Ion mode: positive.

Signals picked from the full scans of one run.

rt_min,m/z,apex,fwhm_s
0.69,146.165,1.8e2,4
0.72,110.003,7.3e2,4
0.72,223.989,3.3e2,4
0.72,200.973,2.4e2,4
0.72,112.008,2.4e2,4
0.72,182.963,2.2e2,3
0.72,128.020,1.6e2,4
0.72,149.956,1.4e2,4
0.72,263.934,1.4e2,3
0.72,114.989,1.4e2,4
0.72,125.988,1.4e2,4
0.73,111.011,2.5e2,4
0.73,198.941,2.1e2,3
0.73,149.953,1.3e2,4
0.74,114.101,4.3e2,3
0.75,131.128,3.7e2,6
0.78,542.730,1.2e3,4
0.78,458.770,8.9e2,3
0.78,460.767,4.2e2,3
0.78,1054.469,2.7e2,3
0.78,546.730,1.8e2,4
0.78,712.654,1.7e2,2
0.78,291.853,1.5e2,3
0.78,294.847,1.4e2,3
0.79,290.846,2.8e3,3
0.79,206.881,1.8e3,2
0.79,122.923,1.1e3,4
0.79,292.847,9.5e2,3
0.79,632.655,8.2e2,2
0.79,208.886,6.0e2,3
0.79,718.612,5.6e2,3
0.79,634.652,5.3e2,2
0.79,548.692,5.1e2,3
0.79,464.730,5.0e2,3
0.79,806.543,4.5e2,2
0.79,802.576,4.2e2,2
0.79,884.541,4.1e2,2
0.79,968.504,2.9e2,2
0.79,550.691,2.9e2,3
0.79,724.579,2.7e2,3
0.79,1052.466,2.4e2,2
0.79,124.924,2.3e2,3
0.79,626.694,2.0e2,2
0.79,636.653,1.7e2,2
0.79,754.582,2.2e2,2
0.80,418.955,2.6e2,3
0.81,251.030,1.6e3,3
0.81,181.961,8.2e2,2
0.81,208.974,6.8e2,2
0.81,334.992,3.1e2,2
0.81,253.032,2.7e2,2
0.81,114.895,1.8e2,2
0.82,222.988,1.4e3,2
0.82,213.074,9.2e2,2
0.82,224.989,2.7e2,2
0.82,196.049,1.5e2,2
0.83,176.123,3.8e2,2
0.84,185.033,9.3e2,2
0.84,174.896,2.5e2,4
0.84,240.868,1.9e2,2
0.84,139.917,1.8e2,2
0.84,310.827,1.4e2,4
0.84,275.847,1.3e2,2
0.85,104.100,6.7e2,4
0.85,147.075,4.8e2,3
0.85,104.358,1.3e2,2
0.86,148.060,4.1e2,3
0.86,214.060,2.2e2,3
0.87,159.076,2.4e2,3
0.89,455.113,1.1e3,3
0.89,591.045,1.5e2,3
0.89,564.215,1.4e2,2
0.91,353.084,3.1e2,3
0.91,263.015,5.9e2,8
0.91,517.008,2.2e2,3
0.92,458.186,8.9e2,2
0.92,116.384,4.2e2,2
0.92,117.072,3.1e2,3
0.92,427.097,1.5e2,3
0.93,382.081,6.3e2,4
0.93,723.199,6.2e2,2
0.93,383.082,4.8e2,5
0.93,325.112,4.4e2,4
0.93,783.217,3.5e2,2
0.93,620.240,3.3e2,3
0.93,1065.318,2.9e2,2
0.93,148.063,2.5e2,3
0.93,748.265,2.4e2,2
0.93,279.049,2.2e2,3
0.93,945.275,2.1e2,2
0.93,885.255,1.9e2,3
0.93,652.232,1.8e2,4
0.93,176.110,1.4e2,5
0.94,543.131,1.3e3,4
0.94,244.090,9.2e2,3
0.94,261.036,2.3e2,3
0.94,145.051,1.6e2,3
0.94,163.060,1.6e2,3
0.94,245.098,1.5e2,2
0.94,344.085,1.4e2,2
